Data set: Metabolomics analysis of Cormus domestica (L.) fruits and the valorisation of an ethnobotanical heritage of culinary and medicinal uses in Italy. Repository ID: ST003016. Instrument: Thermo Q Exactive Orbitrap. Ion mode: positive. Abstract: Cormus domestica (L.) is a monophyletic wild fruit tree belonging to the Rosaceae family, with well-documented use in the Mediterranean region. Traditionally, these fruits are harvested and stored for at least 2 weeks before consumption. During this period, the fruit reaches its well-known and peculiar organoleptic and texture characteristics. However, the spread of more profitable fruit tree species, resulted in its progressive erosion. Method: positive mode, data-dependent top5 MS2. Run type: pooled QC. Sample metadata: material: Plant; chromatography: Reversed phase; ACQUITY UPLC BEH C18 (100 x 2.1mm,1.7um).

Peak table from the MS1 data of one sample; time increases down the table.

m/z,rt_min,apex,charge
393.1880,6.20,9.5e5,-
515.1157,6.20,8.5e5,-
205.0832,6.20,7.8e5,-
311.1463,6.22,6.3e6,1
257.1357,6.22,6.0e6,1
323.1463,6.22,2.9e6,-
195.0987,6.22,1.6e6,-
117.0908,6.22,1.1e6,-
334.2221,6.22,1.1e6,-
252.1803,6.22,1.0e6,-
280.2117,6.22,9.8e5,-
145.0857,6.22,9.2e5,-
253.1407,6.23,3.1e6,1
191.1428,6.23,2.4e6,1
217.1432,6.23,2.3e6,-
279.1566,6.23,1.5e6,1
203.1275,6.23,1.4e6,-
283.1878,6.23,1.2e6,-
269.1358,6.23,1.1e6,-
206.1385,6.23,7.5e5,-
189.1119,6.23,6.7e5,-
306.1910,6.23,5.5e5,-
287.1463,6.25,3.7e6,-
441.3432,6.25,3.7e6,-
401.2143,6.25,2.4e6,1
229.1407,6.25,2.1e6,-
207.1589,6.25,7.5e5,-
251.0889,6.25,7.2e5,-
295.1879,6.25,6.2e5,-
169.0858,6.26,3.3e6,-
337.1619,6.26,1.6e6,-
277.1409,6.26,1.0e6,-
163.0388,6.26,8.1e5,-
217.0469,6.26,5.5e5,-
249.1095,6.27,2.9e6,-
135.1166,6.27,2.9e6,-
251.1251,6.27,2.8e6,-
350.2171,6.27,2.7e6,-
487.2147,6.27,2.3e6,-
395.2038,6.27,1.0e6,-
356.2540,6.27,9.5e5,-
417.1429,6.27,8.3e5,-
407.7920,6.29,3.2e6,2
417.1728,6.29,2.5e6,-
171.1377,6.29,1.7e6,-
395.1909,6.29,1.4e6,-
377.1804,6.29,9.6e5,-
217.1796,6.29,8.2e5,-
130.1225,6.29,6.9e5,-
396.8011,6.30,6.7e6,2
211.1691,6.30,8.8e5,-
241.1043,6.30,8.6e5,-
379.2316,6.30,7.5e5,-
367.2186,6.31,7.0e6,2
372.2140,6.31,5.8e6,2
368.2190,6.31,4.6e6,2
77.9414,6.31,4.1e6,-
306.2425,6.31,3.5e6,1
373.2136,6.31,3.5e6,2
717.4666,6.31,3.2e6,1
85.0636,6.31,2.2e6,-
370.7165,6.31,2.2e6,-
114.0912,6.31,2.0e6,-
78.0542,6.31,1.9e6,-
396.2348,6.31,1.6e6,2
75.6117,6.31,1.6e6,-
393.2260,6.31,1.6e6,2
78.0528,6.31,1.4e6,-
769.4803,6.31,1.2e6,-
369.2159,6.31,1.1e6,-
375.2413,6.31,8.5e5,-
213.1119,6.33,6.9e6,-
696.5378,6.33,6.0e6,1
77.9427,6.33,5.1e6,-
230.1385,6.33,4.2e6,-
724.5692,6.33,3.6e6,1
159.1166,6.33,3.3e6,1
227.1276,6.33,2.9e6,1
75.4989,6.33,2.7e6,-
195.1020,6.33,1.9e6,-
763.4625,6.33,1.1e6,-
350.2690,6.33,6.4e5,-
167.1038,6.34,2.9e6,-
177.1272,6.34,2.5e6,-
167.1066,6.34,1.5e6,-
217.1197,6.34,1.4e6,-
145.1221,6.34,6.7e5,-
332.2583,6.35,1.4e6,-
325.2272,6.37,4.8e6,1
311.1463,6.37,3.3e6,1
306.1910,6.37,7.8e5,-
441.1727,6.38,5.7e6,1
436.2173,6.38,3.3e6,-
281.1721,6.38,2.6e6,-
173.9847,6.38,2.2e6,-
211.1330,6.38,1.7e6,-
233.1145,6.38,1.6e6,-
115.0387,6.38,1.4e6,-
383.1685,6.38,1.1e6,-
318.2273,6.38,1.0e6,-
401.1798,6.38,9.6e5,-
419.1908,6.38,8.4e5,-
133.0646,6.38,6.6e5,-
353.1568,6.38,6.1e5,-
192.1745,6.38,5.7e5,-
325.1620,6.39,1.5e6,1
337.1618,6.39,1.4e6,-
305.1359,6.39,5.8e5,-
209.0780,6.41,2.0e6,-
209.1144,6.42,4.0e6,-
281.1357,6.42,2.0e6,-
487.2145,6.42,1.7e6,1
213.1458,6.42,1.7e6,-
115.0388,6.42,1.3e6,-
397.1829,6.42,1.1e6,-
140.0680,6.42,1.0e6,-
155.1428,6.42,9.2e5,-
185.1175,6.42,5.6e5,-
276.1804,6.42,5.5e5,-
369.1880,6.43,1.8e6,1
433.2040,6.43,1.6e6,-
207.0988,6.43,1.1e6,-
329.2431,6.43,1.0e6,-
244.2269,6.43,9.0e5,-
265.1408,6.43,8.4e5,-
329.1933,6.45,7.7e5,-
334.1857,6.45,6.8e5,-
127.0751,6.45,6.0e5,-
293.1357,6.46,3.4e6,1
323.1463,6.46,3.3e6,1
339.1412,6.46,2.6e6,1
249.1458,6.46,1.3e6,-
128.9795,6.46,1.2e6,-
283.1535,6.46,8.3e5,-
173.0780,6.46,8.3e5,-
518.8905,6.47,6.8e6,2
399.1986,6.47,5.1e6,1
301.1620,6.47,3.7e6,1
211.0937,6.47,2.5e6,-
540.8725,6.47,2.3e6,2
215.1639,6.47,2.0e6,-
181.1221,6.47,2.0e6,-
143.0336,6.47,1.4e6,-
453.1728,6.47,1.4e6,-
385.1830,6.47,1.2e6,1
203.1275,6.47,1.1e6,-
287.1019,6.47,1.0e6,-
215.1277,6.47,8.8e5,-
189.1119,6.47,7.1e5,-
163.1116,6.47,6.3e5,-
179.1428,6.47,5.5e5,-
417.1728,6.49,6.7e6,-
529.8815,6.49,5.8e6,2
227.1276,6.49,4.9e6,1
395.1910,6.49,3.1e6,-
249.1095,6.49,2.7e6,1
377.1803,6.49,1.8e6,-
297.1673,6.49,1.3e6,-
412.2173,6.49,1.3e6,-
157.1221,6.49,1.3e6,-
239.1614,6.49,1.2e6,-
359.1696,6.49,1.0e6,-
387.1987,6.49,9.1e5,-
231.0490,6.49,7.9e5,-
165.0881,6.49,7.4e5,-
339.1779,6.49,5.8e5,-
453.3432,6.50,5.8e6,2
464.3342,6.50,5.7e6,2
153.1272,6.50,4.8e6,1
283.1878,6.50,1.3e6,-
197.1144,6.50,1.3e6,-
353.1933,6.50,1.2e6,-
365.1569,6.50,8.3e5,-
327.1412,6.52,1.9e6,-
403.2300,6.53,1.2e6,-
127.0751,6.53,6.8e5,-
129.0520,6.54,4.3e6,-
173.9847,6.54,2.5e6,-
401.2142,6.54,1.7e6,-
237.1466,6.54,9.6e5,-
313.1621,6.54,9.1e5,-
457.2405,6.54,6.2e5,-
403.1941,6.54,5.8e5,-
159.0803,6.56,2.1e6,-
90.9765,6.56,1.5e6,-
115.0388,6.56,1.2e6,-
346.2221,6.56,1.2e6,-
293.1721,6.56,1.1e6,-
267.1201,6.56,1.1e6,-
309.1306,6.56,1.0e6,-
330.2272,6.56,8.0e5,-
297.1961,6.56,7.9e5,-
383.2037,6.56,7.5e5,-
200.2007,6.56,5.7e5,-
439.2298,6.56,5.5e5,-
323.1463,6.57,6.8e6,-
295.1515,6.57,4.3e6,-
241.2033,6.57,3.1e6,-
307.1514,6.57,2.4e6,1
213.1459,6.57,2.4e6,-
318.1910,6.57,1.5e6,-
381.1880,6.57,1.4e6,1
355.1724,6.57,1.3e6,-
302.1960,6.57,1.1e6,-
267.1587,6.57,9.7e5,-
285.1690,6.57,5.6e5,-
257.0536,6.58,5.2e6,1
247.0625,6.58,4.7e6,-
254.0572,6.58,2.6e6,-
247.1388,6.58,2.4e6,-
361.2431,6.58,2.2e6,-
215.1126,6.58,1.8e6,-
249.0628,6.58,1.3e6,-
278.0809,6.58,1.3e6,-
256.0546,6.58,1.0e6,-
263.1068,6.58,1.0e6,-
287.0828,6.58,7.6e5,-
483.2196,6.58,6.2e5,-
249.1008,6.60,2.8e6,-
147.1377,6.60,1.7e6,-
317.1132,6.60,9.9e5,-
144.1381,6.60,6.6e5,-
428.7565,6.61,5.8e6,2
424.7615,6.61,4.9e6,-
429.7557,6.61,4.5e6,-
99.1991,6.61,3.0e6,-
90.5059,6.61,2.8e6,-
427.2579,6.61,2.7e6,-
90.5077,6.61,2.7e6,-
88.0635,6.61,2.1e6,-
88.0652,6.61,2.1e6,-
830.5510,6.61,1.9e6,1
449.7679,6.61,1.8e6,2
423.2582,6.61,1.6e6,-
425.7590,6.61,1.5e6,-
90.6192,6.61,1.4e6,-
360.2887,6.61,1.3e6,-
90.6175,6.61,1.1e6,-
430.3218,6.61,1.1e6,2
99.3244,6.61,1.1e6,-
431.7828,6.61,9.6e5,-
436.2173,6.62,6.2e6,1
809.6220,6.62,4.4e6,1
419.3298,6.62,2.4e6,2
452.7765,6.62,1.9e6,2
837.6527,6.62,1.8e6,1
419.1898,6.62,1.2e6,-
439.2699,6.62,1.0e6,-
882.5642,6.62,9.1e5,1
575.4325,6.64,3.1e6,2
141.1272,6.64,1.2e6,-
145.0494,6.65,6.8e6,-
209.1534,6.65,4.1e6,-
299.1100,6.65,3.1e6,-
353.1452,6.65,2.3e6,-
231.1353,6.65,2.2e6,-
191.1428,6.65,1.6e6,-
403.2299,6.65,1.3e6,-
277.1282,6.65,1.1e6,-
586.4234,6.65,8.9e5,2
301.1622,6.66,5.7e6,1
509.8852,6.66,4.2e6,2
520.8761,6.66,3.4e6,2
355.1723,6.66,1.8e6,-
165.0909,6.66,9.7e5,-
340.2594,6.66,9.3e5,-
237.1846,6.66,8.1e5,-
279.1202,6.66,7.9e5,-
207.1351,6.68,4.1e6,-
253.1406,6.68,3.2e6,-
269.1356,6.68,1.9e6,-
295.1878,6.68,1.9e6,-
185.1534,6.68,1.9e6,-
167.1428,6.68,1.9e6,-
327.1777,6.68,1.1e6,-
211.0935,6.68,1.0e6,-
211.1323,6.68,8.4e5,-
127.0750,6.68,6.3e5,-
263.1251,6.69,1.2e6,-
237.1094,6.69,1.1e6,-
130.9650,6.70,5.9e5,-
293.1357,6.72,3.1e6,1
331.2088,6.72,1.9e6,-
309.2269,6.72,7.1e5,-
316.2116,6.72,7.0e5,-
373.1466,6.73,5.4e6,1
368.1912,6.73,3.7e6,-
323.1462,6.73,3.1e6,1
231.0498,6.73,1.8e6,-
339.1411,6.73,1.7e6,-
325.1619,6.73,1.3e6,-
197.1141,6.73,1.3e6,-
318.1909,6.73,9.7e5,-
346.2221,6.73,8.8e5,-
397.1830,6.73,8.1e5,-
322.1858,6.73,5.6e5,-
327.1411,6.75,6.1e6,1
279.1565,6.75,2.5e6,-
173.9847,6.75,2.4e6,-
381.1880,6.75,1.7e6,1
117.0908,6.75,1.3e6,-
140.0680,6.75,9.5e5,-
321.1670,6.75,9.1e5,-
350.2169,6.75,8.8e5,-
343.1152,6.75,6.6e5,-
129.0520,6.76,4.3e6,-
351.1775,6.76,1.1e6,-
365.1932,6.76,9.3e5,-
311.1463,6.77,2.5e6,1
631.9746,6.77,1.6e6,-
642.9655,6.77,1.3e6,-
337.1619,6.77,1.1e6,-
289.1408,6.77,6.6e5,-
167.1428,6.79,2.9e6,-
185.1534,6.79,2.7e6,-
277.1409,6.80,3.5e6,1
239.1615,6.80,2.0e6,-
377.9539,6.80,1.2e6,3
236.1674,6.80,1.0e6,-
401.2143,6.80,6.3e5,-
195.0988,6.81,3.5e6,-
155.1065,6.81,3.5e6,1
367.1361,6.81,2.8e6,-
566.4271,6.81,2.6e6,2
577.4182,6.81,2.2e6,2
453.2091,6.81,1.6e6,-
195.1381,6.81,7.3e5,-
345.1542,6.81,7.1e5,-
341.1569,6.81,5.5e5,-
295.1515,6.83,5.4e6,1
255.1588,6.83,1.4e6,-
320.2582,6.83,1.3e6,-
689.4935,6.83,9.0e5,-
318.2273,6.83,8.0e5,-
285.1308,6.83,6.3e5,-
184.1331,6.83,6.1e5,-
506.3107,6.84,2.0e6,2
540.3037,6.84,6.6e5,-
484.2998,6.85,5.3e6,2
480.3027,6.85,3.7e6,2
485.2991,6.85,3.5e6,2
481.3033,6.85,2.5e6,2
509.3191,6.85,2.3e6,2
332.2583,6.85,1.9e6,-
486.8633,6.85,1.7e6,2
922.7058,6.85,1.4e6,-
103.0705,6.85,1.2e6,-
479.8025,6.85,1.2e6,-
113.3346,6.85,1.1e6,-
950.7368,6.85,1.1e6,1
241.1433,6.85,1.1e6,-
483.3124,6.85,7.3e5,2
543.3130,6.85,7.0e5,2
103.1819,6.85,6.5e5,-
331.2172,6.85,6.3e5,-
475.8719,6.87,1.7e6,2
74.0599,6.87,1.1e6,-
315.1778,6.87,1.1e6,-
301.1644,6.87,9.7e5,-
241.0292,6.87,5.5e5,-
219.0473,6.87,5.5e5,-
327.1413,6.88,1.8e6,-
115.0388,6.88,1.2e6,-
221.1145,6.89,9.4e5,-
193.1196,6.91,4.5e6,-
153.1272,6.91,3.3e6,-
223.1690,6.91,1.2e6,-
249.1459,6.91,9.5e5,-
341.1569,6.91,7.4e5,-
263.1616,6.92,1.7e6,-
305.1358,6.92,7.1e5,-
415.6485,6.93,1.1e6,3
157.1221,6.93,1.1e6,-
633.9602,6.93,9.2e5,-
622.9694,6.93,9.1e5,-
199.1328,6.93,6.8e5,-
171.1018,6.93,6.6e5,-
379.1724,6.93,5.8e5,-
225.1093,6.95,4.5e6,-
181.1222,6.95,2.9e6,-
313.1619,6.95,1.7e6,1
239.1614,6.95,1.5e6,-
203.1039,6.95,1.5e6,-
171.1377,6.95,1.3e6,-
231.1588,6.95,7.5e5,-
445.2041,6.95,5.9e5,-
277.1408,6.96,2.5e6,1
385.1830,6.96,2.0e6,1
241.1770,6.96,1.8e6,-
237.1472,6.96,1.5e6,-
281.1723,6.96,1.0e6,-
455.2250,6.96,6.1e5,-
311.1463,6.98,6.3e6,1
173.9847,6.98,2.7e6,-
369.1881,6.98,2.1e6,1
309.1670,6.98,2.1e6,1
297.1672,6.98,1.5e6,-
325.1619,6.98,1.4e6,-
334.2221,6.98,1.1e6,-
140.0680,6.98,1.0e6,-
